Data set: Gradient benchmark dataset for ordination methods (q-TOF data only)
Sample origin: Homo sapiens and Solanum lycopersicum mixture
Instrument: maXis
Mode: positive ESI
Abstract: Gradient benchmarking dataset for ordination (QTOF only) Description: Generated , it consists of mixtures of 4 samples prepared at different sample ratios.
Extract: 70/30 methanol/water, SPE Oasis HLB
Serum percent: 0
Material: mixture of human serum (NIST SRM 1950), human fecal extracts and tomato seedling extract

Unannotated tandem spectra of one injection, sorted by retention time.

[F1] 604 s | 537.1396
285.008 999
225.043 873
355.068 860
223.063 655
299.061 639
356.068 357
266.998 319
286.007 264
357.068 224
224.065 165
287.006 159
300.061 145
226.042 142
268.000 120
281.054 111
167.054 107
371.102 107
207.033 104
303.021 99
359.030 89
149.044 70
373.082 67

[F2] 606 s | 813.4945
184.072 999
519.293 458
185.076 120
811.497 76
91.042 65

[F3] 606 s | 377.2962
179.143 999
123.078 152
109.063 93
180.146 92
95.083 62
107.088 48
205.155 42
331.218 41
167.142 41
122.076 38
115.953 36
133.043 36
193.156 36
112.991 35
331.262 35

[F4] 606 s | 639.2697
565.246 999
566.250 353
580.268 151
480.253 137
465.230 129
581.266 84
607.262 74
567.257 69
563.221 55
608.247 51
566.186 50
481.263 49
521.257 44
479.239 38
503.236 38
491.241 37
609.270 33
547.221 28
205.086 25
548.235 24
522.257 23
534.241 23

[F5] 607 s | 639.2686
565.243 999
566.249 314
580.265 173
480.249 148
465.228 138
466.229 107
607.254 99
521.254 75
581.269 72
567.248 71
503.244 67
479.247 55
608.259 50
563.231 48
547.235 45
481.260 29
537.246 29
637.287 29
579.261 29
504.253 24
477.264 24
580.212 21

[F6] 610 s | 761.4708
184.073 999
335.257 799
201.165 609
581.422 345
149.094 303
131.082 194
121.100 170
229.157 153
133.098 148
761.476 145
185.077 143
247.164 141
653.435 135
582.430 132
145.099 131
173.134 123
107.086 121
202.167 119
321.206 112
203.179 109
135.116 107
109.064 105

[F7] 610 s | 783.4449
184.073 999
519.299 193
505.240 176
520.294 87
781.500 77
133.099 62
287.148 62
313.278 62
151.112 57
506.261 54
91.042 37
321.216 37
521.290 35
269.127 35
383.046 34
351.149 34

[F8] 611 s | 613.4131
611.285 999
221.150 707
611.459 603
183.114 560
107.090 540
222.160 449
165.088 439
211.147 422
181.122 359
125.098 345
161.128 339
599.355 325
161.093 312
169.099 305
253.128 305
259.204 302
207.132 298
283.200 298
126.065 295
251.173 292
323.150 292
203.138 288

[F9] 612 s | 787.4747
184.072 999
493.286 86
784.467 70
185.077 57
785.468 45
535.282 42
275.201 33
333.240 28
186.078 28
621.277 27
133.097 23
171.117 23
546.427 23
105.068 22
625.462 22
494.279 22
107.052 21
506.241 21
335.256 21
253.142 20
650.364 19
293.210 19

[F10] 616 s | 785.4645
184.072 999
491.262 137
535.280 59
492.262 51
783.460 51
291.192 36
317.211 33
185.075 31
313.275 27
159.119 20
273.183 19
149.093 18
536.290 17
145.049 16
307.222 16
341.164 16
427.166 16
279.119 15
275.195 15
173.133 15
131.085 14
253.137 13

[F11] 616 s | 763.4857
307.226 999
184.072 578
351.257 329
308.230 244
277.216 229
121.102 181
259.203 175
583.432 153
147.112 130
187.147 103
175.150 101
127.038 92
584.440 90
205.156 89
333.244 88
191.143 85
159.119 79
108.086 71
352.249 68
173.130 66
145.100 64
321.207 63

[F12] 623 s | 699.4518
184.073 999
313.272 709
519.405 527
281.174 431
207.138 209
520.402 157
282.178 138
314.276 119
189.131 79
239.240 75
145.099 74
107.048 68
147.115 65
208.135 61
601.244 60
106.073 58
133.101 55
602.240 54
633.264 51
257.248 50
699.446 49
93.071 49

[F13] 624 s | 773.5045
335.257 999
611.466 997
259.205 796
612.467 534
333.244 495
241.195 260
135.115 250
336.264 190
260.212 178
147.116 174
261.222 166
161.129 162
121.099 152
145.102 144
315.229 143
133.100 140
131.082 101
159.117 99
173.131 96
593.460 96
773.515 95
187.148 95

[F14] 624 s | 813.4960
519.292 999
184.072 886
535.292 467
520.297 327
317.207 141
536.289 116
185.074 109
335.251 66
521.299 59
651.463 58
147.121 56
497.314 53
537.295 52
519.236 51
123.117 46
185.042 46
243.087 45
131.086 43
241.192 40
318.205 39
373.183 38
795.496 38

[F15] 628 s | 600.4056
221.153 999
165.090 391
340.238 329
203.142 325
247.170 237
181.121 209
440.289 181
145.098 166
325.215 163
427.281 159
287.202 146
299.200 145
163.111 143
207.139 121
159.116 121
352.235 121
119.084 110
222.154 106
133.100 103
151.075 98
313.214 95
234.162 94

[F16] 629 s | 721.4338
184.070 999
465.210 742
497.311 681
498.318 462
325.187 271
313.275 246
466.212 244
323.191 219
259.077 203
351.196 194
467.151 194
177.084 180
123.039 178

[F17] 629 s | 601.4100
221.153 999
165.090 556
203.142 267
340.239 260
181.122 172
145.100 163
440.291 159
247.170 137
222.157 135
147.080 134
352.238 128
287.200 120
325.216 114
159.117 108
171.116 107
157.099 106
163.110 99
299.201 93
427.283 90
119.084 90
234.160 86
313.215 86

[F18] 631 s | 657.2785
613.301 999
537.248 839
597.268 796
625.264 633
538.256 615
581.274 586
511.267 491
598.273 472
553.280 425
510.261 417
614.304 379
582.278 282
509.251 269
521.255 261
494.264 252
626.265 251
539.259 230
495.235 205
522.260 203
508.248 187
599.280 156
493.254 148

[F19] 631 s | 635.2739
575.266 999
576.266 314
547.266 205
607.291 193
608.293 138
475.212 76
577.271 70
548.273 67
447.211 60
603.258 55
487.212 53
529.223 50
609.294 44
501.238 36
590.242 33
474.209 33
473.197 33
533.253 30
446.214 29
604.287 27
181.123 27
519.196 27

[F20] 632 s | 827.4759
519.290 999
331.185 636
809.490 602
810.486 481
184.070 305
729.418 293
331.144 270
730.421 265
825.478 221
625.272 213
703.413 197
520.297 194
549.256 187
335.259 181
127.036 164
521.304 162
520.265 157
313.182 148
273.205 141
425.184 141
355.127 136
635.289 136

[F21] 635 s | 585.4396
145.101 999
147.116 976
307.227 975
135.115 774
261.220 764
173.132 734
335.255 702
567.442 595
133.099 506
121.100 479
259.205 479
161.131 476
171.116 473
215.177 443
231.174 439
558.018 439
93.068 388
159.116 384
233.189 374
185.132 372
123.116 368
511.419 354

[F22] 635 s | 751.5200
259.205 999
313.274 812
333.243 499
241.194 271
260.209 260
161.134 212
314.276 163
147.116 159
175.146 124
121.101 119
145.101 114
307.228 114
231.211 112
336.262 108
185.132 107
589.477 105
334.249 105
105.069 99
335.259 99
148.118 83
107.083 76
159.116 76

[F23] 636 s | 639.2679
639.277 999
552.271 755
579.262 522
535.270 449
553.278 380
536.269 252
466.234 232
561.250 231
621.265 228
508.278 191
421.242 189
637.419 179
580.262 174
593.269 161
451.213 156
507.270 154
465.228 147
503.248 146
622.271 143
551.264 116
504.256 107
562.250 107

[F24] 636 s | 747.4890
307.227 999
335.257 794
261.219 248
147.116 242
308.229 233
585.448 210
215.179 199
135.114 198
121.100 187
233.188 175
187.148 168
259.205 165
133.100 164
336.262 143
109.099 128
173.135 127
107.084 123
159.116 123
231.177 122
145.099 116
313.270 111
95.084 104

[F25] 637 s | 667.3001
575.263 999
576.270 287
635.287 220
622.025 171
577.270 108
603.255 82
636.277 69
547.235 53
604.260 50
535.223 49
519.235 47
487.210 46
574.260 44
637.254 43
454.179 41
191.069 41
515.214 41
573.254 40
495.270 37
488.213 36
549.242 36
534.224 35

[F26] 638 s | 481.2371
189.005 999
174.989 931
425.183 652
185.011 639
307.224 565
154.997 562
143.002 556
230.040 487
140.986 403
191.003 382
217.024 351
228.227 351
109.098 348
243.044 344
332.153 341
225.045 310
153.986 304
208.997 292
97.021 285
220.998 279
275.082 279
304.116 279

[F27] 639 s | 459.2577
347.141 999
291.077 932
403.202 749
292.083 182
347.100 160
291.038 129
348.143 100
404.209 90
293.083 68
136.052 66
147.120 58
156.997 57
207.067 54

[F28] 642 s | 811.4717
184.072 999
185.076 106
533.259 59
808.541 57
519.288 43
685.492 42
203.102 39
149.097 36
534.277 34
520.284 34
127.038 31
135.119 31

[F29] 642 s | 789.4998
184.072 999
335.259 196
219.175 153
185.076 93
275.199 92
349.235 81
609.451 80
147.114 55
337.273 49
610.458 44
105.071 38
786.597 37
145.102 33
350.246 33
191.138 26
294.212 26
163.113 25
336.269 23
159.112 23
611.445 22
220.177 22
229.199 21

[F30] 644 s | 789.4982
335.257 999
219.173 856
184.073 552
275.199 381
609.451 355
336.258 256
349.237 179
610.454 153
220.178 110
133.100 93
276.204 72
185.076 69
145.101 65
261.222 57
95.083 57
257.185 50
149.131 49
787.156 47
131.084 43
159.114 43
201.167 40
247.206 39

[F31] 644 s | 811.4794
184.073 999
519.291 875
533.275 384
315.193 345
520.294 184
534.275 148
808.537 122
335.259 87
807.529 82
809.536 72
685.497 65
185.077 63
316.198 48
521.301 46
109.105 43
275.194 42
349.241 42
353.157 38
109.060 35
219.132 34
384.207 34
213.017 31

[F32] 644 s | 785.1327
184.072 999
219.174 316
335.257 290
609.451 149
785.142 126
349.235 99
275.202 93
185.076 59
257.192 49
124.999 48
149.093 40
107.083 34
145.099 28
313.268 27
201.164 26
109.066 25
149.135 25
231.140 25
183.117 23
259.199 23
109.101 20
293.217 20

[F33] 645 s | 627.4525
219.173 999
624.041 674
335.260 606
546.254 336
624.285 248
547.260 232
275.203 226
574.248 218
606.279 211
625.294 197
220.177 191
625.040 178
517.393 159
147.117 154
277.182 144
109.099 137
137.060 129
542.019 128
133.102 117
609.451 110
575.267 108
145.098 105

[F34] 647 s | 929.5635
587.465 999
219.174 811
275.201 739
313.271 726
349.234 395
588.469 332
276.204 107
314.277 103
220.176 96
589.463 92
350.235 89
275.167 81
149.132 70
179.140 68
173.138 64
133.102 61
147.116 45
587.381 45
257.188 42
120.090 34
107.070 33
159.115 31

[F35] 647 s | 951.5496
811.483 999
659.361 914
695.327 667
812.494 531
349.237 312
275.200 264
184.091 241
789.519 238
519.315 221

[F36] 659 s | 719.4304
277.179 999
589.451 456
278.183 305
249.179 298
590.449 183
137.060 180
231.172 126
184.074 122
295.198 110
313.274 90
213.154 82
175.107 77
181.089 72
591.445 69
161.098 59
267.146 51
250.187 50
266.034 50

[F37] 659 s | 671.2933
627.315 999
611.285 910
551.266 880
639.279 726
595.292 579
612.292 514
552.271 500
524.276 484
525.284 472
628.321 456
640.282 322
567.292 273
596.292 261
508.278 254
535.269 234
509.257 223
509.285 219
613.294 203
540.308 203
526.287 194
553.279 194
536.278 183

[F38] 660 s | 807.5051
184.072 999
497.306 182
333.200 137
185.079 84
498.317 81
805.483 77
551.285 73
553.285 55
171.115 54
133.103 47
243.075 46
335.261 42
604.547 41
220.173 39
804.502 38

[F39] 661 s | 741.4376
491.258 999
492.269 240
629.438 229
307.228 105
630.447 99
277.182 98
493.269 83
185.041 72
133.100 51
184.075 51
335.180 47
373.192 40
137.051 35
215.177 35
631.457 34
308.222 32
105.067 32
469.281 32
121.100 31
317.169 30
306.282 30
95.085 29

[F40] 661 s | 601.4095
221.152 999
165.089 505
203.141 294
340.239 182
145.102 175
181.122 133
207.137 124
119.085 122
171.116 122
247.169 120
222.157 114
159.118 108
147.079 105
157.101 102
163.111 101
440.290 95
197.131 94
185.130 91
137.095 89
175.148 82
166.093 81
195.115 78

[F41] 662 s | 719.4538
277.181 999
307.226 795
589.448 513
137.060 339
231.173 319
249.185 209
233.189 204
308.228 175
278.186 155
147.115 137
590.449 133
215.181 131
119.086 130
203.184 129
184.078 126
557.414 118
213.163 114
135.116 107
189.162 107
295.184 106
133.100 103
273.184 101

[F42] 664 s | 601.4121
221.153 999
165.090 826
203.142 471
145.100 277
157.100 202
159.115 173
299.198 172
171.117 159
133.098 158
197.131 147
247.169 143
163.110 140
173.130 136
119.083 136
340.236 132
181.120 129
121.101 125
185.130 125
287.196 119
207.137 119
222.156 116
209.134 115

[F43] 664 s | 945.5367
668.334 999
681.340 845
667.335 721
585.409 386
681.382 359
195.104 343
129.052 324
173.046 316
671.297 316
682.348 305

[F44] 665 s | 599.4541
221.153 999
203.144 575
165.090 551
160.086 501
145.099 350
247.165 291
159.114 283
157.099 273
119.084 265
197.129 239
171.115 235
299.202 228
365.242 223
286.192 222
147.080 220
222.156 218
440.288 217
599.463 200
173.131 196
181.120 196
223.152 196
207.136 176

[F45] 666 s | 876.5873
262.252 999
516.474 397
535.491 149
263.255 148
534.486 142
245.222 118
517.478 113
518.494 113
504.474 98
283.021 83
250.249 80
272.253 68
161.137 64
280.271 61
858.579 51
262.192 49
173.130 45
280.237 45
115.098 45
264.258 42
697.542 42

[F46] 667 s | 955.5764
699.361 999
290.212 728

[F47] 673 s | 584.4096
221.151 999
145.098 940
165.092 765
504.360 590
352.236 568
157.100 532
159.115 487
185.130 470
119.082 450
197.131 444
171.115 434
143.085 432
133.099 422
173.127 413
211.145 398
223.149 379
203.143 355
183.117 350
189.126 325
175.145 322
184.124 317
147.115 313

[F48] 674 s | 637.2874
559.267 999
560.276 479
619.293 477
587.258 410
620.302 319
549.287 172
503.235 136
588.265 111
473.232 109
514.241 94
577.280 92
605.271 81
475.220 77
504.240 77
575.253 72
326.228 68
515.254 68
578.284 67
589.277 66
196.123 65
561.262 64
597.395 64

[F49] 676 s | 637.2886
559.270 999
619.292 622
560.273 358
587.264 267
620.297 241
588.267 127
561.278 79
503.241 59
578.282 59
549.287 57
473.234 52
577.280 49
531.236 47
550.279 41
486.207 40
485.229 39
459.219 36
421.237 36
621.298 35
422.244 33
499.215 33
605.269 31

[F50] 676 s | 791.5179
335.258 999
184.072 328
336.260 284
277.218 245
351.252 235
611.469 220
259.206 173
95.086 156
179.143 105
135.116 96
186.080 91
107.082 88
133.098 85
97.028 76
612.480 75
201.168 72
205.158 70
261.223 66
173.126 62
184.041 62
185.079 60
145.098 56

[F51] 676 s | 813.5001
184.072 999
519.290 534
535.286 394
317.210 128
536.296 114
185.072 94
335.260 82
811.495 56
261.222 56
259.202 54
109.100 53
520.306 50
521.299 48
125.134 43
173.134 40
243.076 40
352.250 40
337.270 38
145.049 35

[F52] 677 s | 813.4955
184.072 999
519.292 693
535.286 609
536.294 179
520.295 174
317.210 123
521.307 123
335.259 71
185.080 66
243.085 59
259.209 55
277.210 48
685.501 42
497.319 41
135.114 39
125.001 35
333.246 34
261.228 31
185.045 31
651.443 30
493.281 30
145.090 30

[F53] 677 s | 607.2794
547.267 999
548.273 336
461.230 106
549.262 97
495.403 93
460.232 90
519.242 81
579.303 71
459.210 60
462.238 56
313.272 49
515.250 44
447.213 41
239.235 41
195.097 39
473.229 39
492.254 36
148.120 35
137.057 32
575.264 32
163.108 30
535.232 30

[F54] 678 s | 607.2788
547.269 999
548.273 380
461.231 120
460.224 94
579.295 68
549.275 66
459.217 63
575.266 60
505.224 51
578.254 44
519.240 42
447.218 39
462.236 35
473.233 26
487.246 24
492.248 22
520.249 22
580.298 20
576.268 20
474.234 19
431.184 17
491.220 17

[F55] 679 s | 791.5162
335.254 999
277.215 519
351.253 424
184.073 402
611.466 305
179.143 302
336.261 224
135.117 184
259.204 173
173.132 144
612.466 127
352.257 119
175.145 114
149.130 114
278.217 109
187.147 104
789.516 99
151.108 97
121.099 96
131.084 96
145.102 96
159.119 95

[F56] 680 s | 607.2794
547.269 999
548.273 366
461.231 115
460.224 106
549.274 67
459.217 53
575.265 50
505.224 49
579.293 48
447.218 44
578.252 39
519.239 37
462.235 37
473.233 30
492.251 25
487.249 22
576.267 20
520.245 20
431.186 19
580.299 18

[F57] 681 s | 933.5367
655.328 999
313.271 975
277.212 615
589.484 591
681.341 482
351.256 360
590.490 333
656.329 308
179.144 261
771.493 261
682.349 248
629.269 189
135.115 186
352.257 183
309.244 158
347.091 133
314.276 132
657.324 118
607.284 114
772.508 109
335.252 105
681.290 100

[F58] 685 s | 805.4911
184.071 999
497.303 776
549.266 613
277.214 245
217.124 213
239.236 213
498.304 198
331.182 163
198.120 147
335.250 147
803.494 147
223.094 144
550.276 142
343.277 134

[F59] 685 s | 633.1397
633.149 999
357.065 131
358.069 59
223.063 58
360.030 47
301.060 45
299.066 43
286.006 40
337.269 40
224.065 37
285.010 36
373.098 34
356.072 34
355.069 32
300.068 32
226.052 31
225.053 29
302.057 29
519.415 27
227.037 26
287.007 25
277.180 24

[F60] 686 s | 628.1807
355.069 999
223.062 698
299.062 670
285.009 474
225.042 465
356.070 392
359.031 321
300.060 183
371.102 181
357.067 181
167.055 160
360.028 131
373.090 115
224.063 110
281.049 106
286.007 106
301.057 105
341.015 90
283.044 88
287.010 82
517.381 82
303.020 80

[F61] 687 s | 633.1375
357.066 999
223.062 700
545.254 610
225.047 590
287.008 584
356.067 580
301.058 541
299.059 483
285.007 473
355.071 472
277.179 454
137.058 438
226.046 413
224.065 388
358.067 364
361.028 361
605.273 323
300.061 321
286.007 300
167.053 299
337.271 267
573.250 251

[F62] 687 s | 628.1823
355.070 999
299.061 690
285.008 555
223.063 551
225.043 371
356.069 302
359.028 285
300.060 149
371.100 148
357.067 147
281.051 124
167.055 124
286.008 122
360.028 115
224.064 109
266.999 91
297.082 78
361.025 75
429.089 75
226.045 74
301.062 73
373.078 65

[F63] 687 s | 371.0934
285.009 999
299.061 807
266.998 545
268.975 375
287.003 254
283.031 201
167.054 183
268.005 179
281.051 179
286.010 156
301.056 132
300.062 124
149.043 116
269.989 106
303.019 91
250.968 82
288.009 75
151.023 72
225.042 71
147.061 52
221.135 51
265.022 49
